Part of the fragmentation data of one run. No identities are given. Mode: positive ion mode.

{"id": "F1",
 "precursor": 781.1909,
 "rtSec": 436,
 "peak_list": [[194.9852,4],[223.0471,6],[224.0470,2],[225.0270,2],[284.9964,2],[286.9938,2],[297.0717,3],[299.0503,7],[300.0504,3],[301.0488,3],[355.0638,7],[356.0606,5],[357.0580,9],[358.0608,2],[359.0215,2],[360.0222,3],[361.0179,4],[371.0927,3],[373.0990,2],[430.0840,2],[431.0805,6],[781.1904,100]]}

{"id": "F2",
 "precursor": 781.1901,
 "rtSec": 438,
 "peak_list": [[149.0236,2],[167.0342,2],[194.9839,5],[223.0472,3],[281.0387,3],[284.9978,4],[299.0503,7],[300.0482,3],[301.0502,5],[355.0608,9],[356.0623,8],[357.0576,9],[358.0581,3],[359.0176,5],[360.0205,3],[361.0189,4],[371.0928,3],[372.0932,3],[373.0912,5],[430.0821,3],[431.0778,4],[781.1902,100]]}

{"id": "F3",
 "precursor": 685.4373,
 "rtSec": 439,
 "peak_list": [[510.4583,1],[685.4369,100]]}

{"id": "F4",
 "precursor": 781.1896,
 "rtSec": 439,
 "peak_list": [[122.0704,4],[167.0288,4],[194.9837,29],[223.0479,6],[224.0491,4],[299.0504,10],[301.0518,6],[355.0615,11],[356.0597,16],[357.0615,8],[359.0223,5],[360.0189,4],[371.0899,6],[373.0889,8],[523.4676,4],[551.3469,4],[589.5203,7],[590.5320,5],[607.3929,5],[778.5298,4],[779.4777,9],[781.1895,100]]}

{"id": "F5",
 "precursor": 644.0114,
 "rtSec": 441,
 "peak_list": [[209.0589,3],[255.2174,33],[256.2214,4],[269.2411,2],[283.2515,100],[284.2541,31],[285.2587,4],[311.2815,25],[312.2879,10],[523.4706,3],[545.4552,4],[546.4669,2],[640.5859,15],[641.5952,16],[644.0122,9]]}

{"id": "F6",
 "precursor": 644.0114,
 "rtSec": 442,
 "peak_list": [[123.0123,4],[197.0659,2],[255.2179,29],[256.2202,10],[283.2510,100],[284.2546,25],[285.2608,3],[311.2856,24],[312.2881,6],[523.4670,8],[524.4799,2],[545.4539,4],[640.5913,11],[641.5037,3],[641.5920,19],[644.0148,8]]}

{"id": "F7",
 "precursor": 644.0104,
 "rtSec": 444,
 "peak_list": [[255.2194,27],[256.2194,7],[283.2506,100],[284.2528,22],[285.2569,7],[311.2845,30],[312.2870,9],[419.2167,3],[523.4796,3],[524.4713,3],[545.3762,3],[545.4487,3],[640.5847,19],[641.2923,3],[641.5110,3],[641.5906,11],[644.0114,9]]}

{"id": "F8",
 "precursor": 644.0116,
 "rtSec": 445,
 "peak_list": [[120.9395,3],[184.8695,4],[255.2170,35],[256.2184,9],[283.2517,100],[284.2534,21],[311.2831,30],[312.2860,7],[523.4711,5],[545.4553,4],[640.5836,22],[641.5889,14],[644.0120,8]]}

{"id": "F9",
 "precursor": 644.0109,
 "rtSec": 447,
 "peak_list": [[209.0595,4],[255.2177,18],[256.2217,7],[257.2220,5],[283.2509,100],[284.2559,23],[311.2817,23],[312.2913,12],[437.1878,3],[523.4673,3],[545.4553,6],[640.5854,15],[641.5037,4],[641.5919,9],[642.4946,3],[644.0092,13]]}

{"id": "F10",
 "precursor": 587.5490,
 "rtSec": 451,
 "peak_list": [[437.1919,5],[438.1908,2],[558.0161,3],[585.3119,2],[585.4373,2],[585.4905,2],[585.5499,2],[587.5460,100]]}

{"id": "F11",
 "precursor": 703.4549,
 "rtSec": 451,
 "peak_list": [[123.0889,2],[176.9734,2],[194.9839,57],[195.9878,6],[196.9875,2],[226.9355,3],[263.1187,2],[355.0624,5],[356.0609,2],[357.0595,2],[509.4548,10],[531.4319,2],[603.5324,2],[700.4213,2],[700.5211,2],[700.5696,2],[701.4099,4],[701.5762,2],[703.4562,100]]}

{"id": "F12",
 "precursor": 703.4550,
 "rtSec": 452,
 "peak_list": [[151.1257,2],[164.9064,1],[176.9704,2],[194.9841,44],[195.9911,3],[265.1016,2],[281.0361,1],[371.0855,1],[451.1927,1],[509.4557,6],[510.4560,2],[531.4381,2],[603.5386,2],[700.4891,2],[701.3867,2],[701.5441,2],[703.4570,100]]}

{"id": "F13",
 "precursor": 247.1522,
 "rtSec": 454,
 "peak_list": [[83.0283,4],[107.0321,10],[120.0532,5],[124.0616,100],[125.0632,6],[148.0630,24],[149.0651,2],[154.0493,7],[165.0923,7]]}

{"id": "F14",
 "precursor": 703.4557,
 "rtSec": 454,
 "peak_list": [[191.8876,1],[194.9847,34],[195.9888,2],[196.9775,1],[207.0784,1],[299.0482,3],[355.0609,4],[356.0603,1],[359.0205,2],[371.0907,1],[509.4522,6],[510.4567,3],[531.4352,2],[700.4215,1],[701.4065,2],[701.4420,2],[701.5450,2],[703.4563,100]]}

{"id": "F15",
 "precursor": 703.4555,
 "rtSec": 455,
 "peak_list": [[81.0395,1],[90.9464,1],[194.9846,24],[195.9879,4],[196.9752,1],[211.1852,1],[223.0468,1],[226.9338,2],[355.0608,2],[437.1850,1],[509.4558,7],[510.4581,3],[531.4403,1],[641.5637,1],[671.3900,2],[700.4228,1],[700.5746,1],[700.6234,1],[701.4210,2],[701.4988,2],[701.5507,2],[703.4558,100]]}

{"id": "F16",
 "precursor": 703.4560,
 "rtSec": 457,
 "peak_list": [[95.0558,4],[194.9839,84],[195.9897,7],[223.0462,4],[251.1171,4],[299.0501,3],[299.2423,3],[509.4550,15],[671.3754,4],[672.4045,4],[701.5154,4],[703.4568,100]]}

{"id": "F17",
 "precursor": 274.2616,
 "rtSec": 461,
 "peak_list": [[88.0455,5],[91.0252,7],[106.0579,10],[191.0639,13],[215.0673,7],[218.0636,6],[230.2322,7],[233.1118,6],[254.2358,12],[256.2468,11],[257.2560,6],[274.2608,100]]}

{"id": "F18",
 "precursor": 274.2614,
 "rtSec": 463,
 "peak_list": [[88.0462,12],[102.0620,5],[106.0578,5],[117.0433,8],[230.2316,5],[254.2293,10],[255.2345,6],[256.2477,12],[274.2612,100]]}

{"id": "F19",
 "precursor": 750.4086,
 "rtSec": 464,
 "peak_list": [[198.9523,2],[226.9382,2],[693.3482,2],[709.3820,100],[710.3844,44],[711.3835,50],[712.3821,19],[713.3828,3],[750.4021,3]]}

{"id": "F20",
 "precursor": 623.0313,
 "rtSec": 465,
 "peak_list": [[289.9312,7],[329.9495,5],[331.9446,11],[333.9443,6],[351.9519,11],[393.9630,24],[395.9623,4],[413.9702,18],[415.9666,14],[455.9830,20],[457.9787,8],[475.9895,23],[477.9854,37],[478.9794,4],[540.0031,100],[541.0079,8],[558.0146,31],[623.0314,98]]}

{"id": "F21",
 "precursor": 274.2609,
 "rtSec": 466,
 "peak_list": [[88.0456,8],[100.0466,7],[105.0401,7],[106.0591,5],[191.0662,5],[205.0891,5],[218.0919,7],[233.1161,8],[254.2327,16],[256.2518,12],[274.2607,100]]}

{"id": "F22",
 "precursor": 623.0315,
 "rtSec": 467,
 "peak_list": [[289.9323,6],[331.9431,12],[351.9522,8],[393.9638,16],[413.9723,13],[415.9659,15],[455.9828,21],[457.9777,5],[475.9901,21],[477.9845,34],[540.0047,97],[541.0067,11],[558.0142,31],[623.0320,100]]}

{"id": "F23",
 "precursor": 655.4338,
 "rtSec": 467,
 "peak_list": [[158.9418,4],[226.9315,3],[237.0945,3],[255.1230,4],[269.2341,7],[270.2363,4],[283.2527,18],[284.2556,9],[297.2689,18],[298.2715,5],[311.2843,11],[417.2353,3],[445.2663,31],[446.2685,6],[460.2897,94],[461.2934,30],[462.2982,7],[537.4895,3],[655.4333,100]]}

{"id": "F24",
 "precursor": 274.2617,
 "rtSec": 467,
 "peak_list": [[70.0327,6],[86.0285,6],[88.0441,6],[105.0408,7],[106.0567,8],[181.0558,5],[191.0691,8],[205.0861,5],[233.1145,10],[254.2332,18],[256.2487,12],[257.2520,5],[274.2609,100]]}

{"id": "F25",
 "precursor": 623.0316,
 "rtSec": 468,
 "peak_list": [[289.9332,6],[331.9442,9],[351.9512,8],[393.9641,17],[413.9729,15],[415.9659,11],[455.9823,15],[457.9762,4],[475.9894,18],[477.9850,31],[540.0041,95],[541.0060,9],[558.0148,30],[623.0327,100]]}

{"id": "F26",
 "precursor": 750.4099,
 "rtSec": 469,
 "peak_list": [[709.3807,100],[710.3867,40],[711.3821,49],[712.3829,22],[713.3903,4]]}

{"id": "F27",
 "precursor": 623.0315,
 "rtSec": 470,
 "peak_list": [[287.9361,5],[289.9323,7],[331.9436,10],[351.9528,7],[353.9468,5],[393.9629,20],[413.9706,13],[415.9657,14],[455.9826,18],[457.9822,6],[475.9890,18],[477.9861,31],[540.0044,86],[541.0057,7],[558.0153,29],[623.0319,100]]}

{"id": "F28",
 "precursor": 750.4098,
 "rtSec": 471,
 "peak_list": [[709.3823,100],[710.3852,48],[711.3839,48],[712.3857,19],[713.3869,4]]}

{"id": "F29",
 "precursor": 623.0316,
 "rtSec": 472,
 "peak_list": [[289.9292,6],[329.9508,4],[331.9442,11],[351.9512,8],[393.9643,19],[413.9701,14],[415.9649,9],[455.9823,17],[457.9772,6],[475.9889,21],[477.9856,32],[540.0042,91],[541.0078,9],[558.0138,33],[559.0177,4],[623.0319,100]]}

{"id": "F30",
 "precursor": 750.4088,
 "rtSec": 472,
 "peak_list": [[709.3824,100],[710.3869,52],[711.3826,58],[712.3852,23],[713.3890,3]]}

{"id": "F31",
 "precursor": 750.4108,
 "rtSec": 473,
 "peak_list": [[693.3519,4],[709.3833,100],[710.3856,51],[711.3825,52],[712.3839,21],[713.3895,3]]}

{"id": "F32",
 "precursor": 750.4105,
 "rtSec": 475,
 "peak_list": [[693.3559,3],[709.3821,100],[710.3853,49],[711.3816,52],[712.3849,19],[713.3913,4]]}

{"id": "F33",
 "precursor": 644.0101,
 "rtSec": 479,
 "peak_list": [[90.9462,4],[158.9431,3],[255.2194,33],[256.2213,9],[283.2504,100],[284.2542,21],[285.2574,4],[311.2842,36],[312.2850,8],[347.1632,5],[441.2873,7],[523.4861,3],[640.5928,17],[641.3466,3],[641.5269,3],[641.5906,19]]}

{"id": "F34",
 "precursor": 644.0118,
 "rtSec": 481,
 "peak_list": [[158.9407,2],[175.0151,3],[184.8664,2],[226.9340,3],[255.2179,32],[256.2210,10],[283.2508,100],[284.2541,30],[285.2560,3],[291.1011,3],[311.2836,34],[312.2865,13],[347.1693,4],[348.1758,5],[439.2287,2],[441.2855,6],[442.2948,2],[640.5889,18],[641.5256,4],[641.5903,15],[644.0137,4]]}

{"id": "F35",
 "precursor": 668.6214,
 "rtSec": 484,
 "peak_list": [[80.9172,2],[90.9479,4],[123.0163,4],[158.9435,4],[226.9382,3],[237.0934,3],[281.2327,5],[283.2515,100],[284.2547,22],[309.2709,4],[310.2704,3],[311.2844,96],[311.9544,2],[312.2882,24],[313.2934,8],[327.1324,3],[423.1850,3],[551.5054,4],[665.4294,3],[666.4589,3],[666.5973,3],[668.6220,35]]}

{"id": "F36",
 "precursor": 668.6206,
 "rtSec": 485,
 "peak_list": [[90.9467,4],[158.9449,4],[175.0166,2],[226.9368,5],[283.2510,100],[284.2547,14],[285.2496,2],[309.2665,2],[311.2851,81],[312.2871,17],[424.1808,2],[573.4828,2],[666.6006,4],[668.6198,28]]}

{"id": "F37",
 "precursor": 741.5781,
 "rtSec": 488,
 "peak_list": [[123.0219,2],[151.0265,2],[163.9889,2],[169.0363,2],[194.9851,5],[196.9762,2],[198.9536,2],[226.9350,3],[437.1840,2],[442.2933,2],[459.3158,15],[460.3205,4],[613.5224,2],[614.5164,2],[724.5457,4],[738.5505,2],[739.3455,4],[739.4500,6],[741.5773,100]]}

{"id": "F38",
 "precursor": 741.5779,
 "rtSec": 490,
 "peak_list": [[90.9456,1],[123.0294,1],[151.0267,3],[158.9435,1],[169.0375,3],[194.9847,3],[198.9552,2],[216.9039,1],[226.9319,2],[283.2457,1],[438.1952,1],[442.2930,1],[459.3140,15],[460.3207,4],[613.5225,3],[696.5674,2],[697.5464,1],[724.5539,3],[725.5608,2],[739.3652,1],[739.4410,3],[741.5775,100]]}

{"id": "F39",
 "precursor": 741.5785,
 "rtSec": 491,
 "peak_list": [[123.0274,1],[151.0265,1],[152.0067,2],[158.9423,1],[169.0381,3],[194.9844,2],[226.9366,1],[437.1932,1],[442.2902,2],[443.2915,1],[459.3154,17],[460.3230,4],[461.3201,1],[613.5170,3],[614.5322,1],[696.5530,2],[697.5549,2],[724.5580,2],[738.5458,1],[739.3577,1],[739.4519,2],[741.5776,100]]}

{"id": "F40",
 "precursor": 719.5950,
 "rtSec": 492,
 "peak_list": [[84.0136,17],[129.0403,40],[130.0249,100],[131.0271,13],[147.0540,59],[173.0387,7],[194.9857,13],[273.2492,14],[291.2561,50],[292.2605,20],[308.2858,29],[326.2925,24],[327.2988,8],[419.3166,13],[420.3082,26],[437.3314,49],[438.3340,17],[439.3347,8],[455.3434,22],[456.3472,7],[716.5639,14],[717.3777,7]]}

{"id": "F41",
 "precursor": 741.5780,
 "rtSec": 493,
 "peak_list": [[123.0269,1],[151.0266,2],[152.0083,1],[169.0365,1],[198.9554,1],[226.9348,1],[442.2849,2],[443.2928,1],[459.3162,15],[460.3173,4],[461.3260,1],[477.3248,1],[613.5143,2],[614.5208,1],[696.5504,2],[697.5640,1],[724.5490,3],[725.5469,1],[738.5528,1],[739.3499,1],[739.4490,1],[741.5764,100]]}

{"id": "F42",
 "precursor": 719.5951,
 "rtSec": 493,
 "peak_list": [[84.0134,13],[101.0435,11],[129.0409,37],[130.0244,100],[147.0532,66],[194.9852,27],[291.2557,33],[292.2588,9],[308.2816,28],[309.2841,6],[326.2967,19],[419.3231,11],[420.3056,22],[421.3076,7],[437.3306,45],[438.3346,18],[455.3397,17],[456.3462,9],[523.4726,6],[577.5135,6],[716.5698,13],[717.3762,7]]}

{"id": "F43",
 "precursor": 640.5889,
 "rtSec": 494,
 "peak_list": [[107.9396,2],[158.9420,2],[216.9059,4],[226.9307,4],[255.2180,35],[256.2224,6],[283.2505,100],[284.2544,23],[309.2719,3],[311.2837,28],[312.2875,7],[640.5898,24]]}

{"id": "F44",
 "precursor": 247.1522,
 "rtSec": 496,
 "peak_list": [[83.0300,9],[107.0318,5],[124.0612,100],[125.0641,6],[148.0639,18],[149.0659,3],[165.0922,11],[189.0952,3]]}

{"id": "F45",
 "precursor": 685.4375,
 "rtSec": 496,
 "peak_list": [[685.4372,100]]}

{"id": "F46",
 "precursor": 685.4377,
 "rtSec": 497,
 "peak_list": [[685.4370,100]]}

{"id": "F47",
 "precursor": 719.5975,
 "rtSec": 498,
 "peak_list": [[84.0121,14],[109.0742,10],[129.0409,28],[130.0247,100],[147.0531,40],[194.9845,12],[226.9350,9],[291.2549,32],[308.2878,11],[326.2917,14],[420.3105,10],[437.3303,46],[438.3351,21],[455.3387,12],[495.2634,30],[551.3227,23],[552.3218,12],[607.3926,25],[608.3855,10],[663.4550,21],[685.4382,14],[717.4667,14]]}

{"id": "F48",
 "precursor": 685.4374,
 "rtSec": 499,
 "peak_list": [[685.4371,100]]}

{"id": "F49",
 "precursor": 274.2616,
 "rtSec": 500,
 "peak_list": [[88.0460,6],[106.0572,16],[172.0657,6],[218.0897,5],[230.1259,7],[254.2322,17],[256.2490,12],[274.2605,100]]}

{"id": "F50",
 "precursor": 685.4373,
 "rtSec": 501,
 "peak_list": [[685.4368,100]]}

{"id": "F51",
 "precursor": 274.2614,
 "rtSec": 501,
 "peak_list": [[86.0290,5],[88.0450,8],[102.0625,6],[106.0578,8],[140.0437,4],[191.0678,4],[212.2236,5],[230.2330,5],[254.2333,13],[256.2477,24],[272.2431,7],[274.2603,100]]}

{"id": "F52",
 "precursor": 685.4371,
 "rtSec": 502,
 "peak_list": [[685.4372,100]]}

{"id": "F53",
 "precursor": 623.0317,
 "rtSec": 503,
 "peak_list": [[289.9279,5],[290.9160,5],[331.9458,8],[351.9538,7],[393.9625,18],[413.9701,9],[415.9682,8],[455.9841,23],[457.9811,7],[475.9896,19],[477.9861,36],[540.0063,98],[541.0078,8],[558.0153,25],[623.0320,100]]}

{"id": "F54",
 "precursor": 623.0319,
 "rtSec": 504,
 "peak_list": [[283.2549,6],[289.9323,5],[290.9167,6],[331.9454,14],[333.9386,5],[351.9518,9],[353.9498,4],[373.9596,6],[393.9630,19],[413.9728,12],[415.9694,13],[455.9815,15],[475.9893,17],[477.9843,34],[540.0042,93],[541.0101,6],[558.0156,26],[559.0153,6],[623.0319,100]]}

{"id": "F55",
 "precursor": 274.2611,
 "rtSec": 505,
 "peak_list": [[88.0465,5],[105.0405,5],[191.0707,5],[212.2190,7],[254.2374,14],[255.2368,5],[256.2495,21],[257.2551,5],[274.2611,100]]}

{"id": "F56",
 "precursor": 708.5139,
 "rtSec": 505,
 "peak_list": [[158.9463,5],[226.9362,6],[237.0959,5],[437.1996,5],[439.1967,21],[440.2004,7],[495.2626,100],[496.2682,40],[497.2715,8],[537.4819,5],[551.3272,90],[552.3310,42],[553.3355,7],[607.3868,88],[608.3959,53],[609.3975,11],[663.4556,58],[664.4546,35],[665.4571,17]]}

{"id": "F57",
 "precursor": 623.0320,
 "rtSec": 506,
 "peak_list": [[291.9269,5],[311.9336,5],[329.9484,6],[331.9452,10],[351.9519,7],[393.9616,14],[413.9663,9],[415.9667,12],[455.9814,15],[475.9872,20],[477.9838,37],[540.0046,97],[541.0054,8],[558.0154,31],[623.0306,100]]}

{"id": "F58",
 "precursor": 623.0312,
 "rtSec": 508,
 "peak_list": [[125.9647,8],[283.2519,4],[289.9315,5],[291.9254,4],[331.9440,9],[351.9513,13],[352.9353,4],[393.9626,18],[395.9564,4],[413.9697,12],[415.9655,11],[455.9846,13],[457.9795,6],[475.9883,15],[477.9841,41],[540.0032,93],[541.0081,8],[558.0170,24],[559.0120,5],[623.0330,100]]}

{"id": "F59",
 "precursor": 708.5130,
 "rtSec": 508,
 "peak_list": [[226.9359,12],[311.2798,6],[439.2113,18],[440.2046,9],[495.2633,99],[496.2652,39],[497.2614,6],[551.3298,100],[552.3300,38],[553.3311,6],[607.3923,95],[608.3956,63],[609.3737,6],[663.4562,83],[664.4561,42],[665.4570,6],[705.4011,10]]}

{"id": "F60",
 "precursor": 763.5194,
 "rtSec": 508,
 "peak_list": [[101.0423,100],[102.0443,11],[102.0981,7],[216.9061,8],[226.9339,10],[325.1611,6],[495.2564,5],[551.3206,10],[552.3356,5],[607.3987,8],[663.4578,6]]}

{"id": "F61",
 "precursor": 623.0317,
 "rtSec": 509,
 "peak_list": [[125.9667,7],[158.9441,5],[283.2524,7],[287.9376,6],[289.9335,5],[289.9962,5],[290.9145,6],[331.9439,13],[351.9496,8],[353.9438,6],[373.9618,6],[393.9642,22],[413.9715,12],[415.9684,10],[455.9825,31],[475.9947,19],[476.9915,5],[477.9850,42],[540.0037,99],[541.0081,15],[558.0144,35],[623.0306,100]]}

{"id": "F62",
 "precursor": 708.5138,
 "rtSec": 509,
 "peak_list": [[132.9626,6],[176.0456,6],[207.9386,6],[226.9355,7],[383.1337,5],[423.1700,5],[439.1964,20],[440.2036,5],[495.2651,100],[496.2728,31],[551.3297,88],[552.3317,41],[553.3346,8],[607.3908,95],[608.3934,35],[609.3979,9],[663.4550,61],[664.4578,45],[705.4637,6]]}

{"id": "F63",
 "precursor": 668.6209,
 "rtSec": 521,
 "peak_list": [[158.9425,6],[226.9360,7],[281.2355,2],[283.2507,100],[284.2531,17],[309.2699,5],[311.2830,77],[312.2877,11],[313.2839,2],[666.6030,5],[668.6194,30]]}

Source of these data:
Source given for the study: Skin microbe isolates
Acquired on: impact HD
Run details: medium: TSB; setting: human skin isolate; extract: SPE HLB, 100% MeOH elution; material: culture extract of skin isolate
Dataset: Human Skin Microbiome Isolates
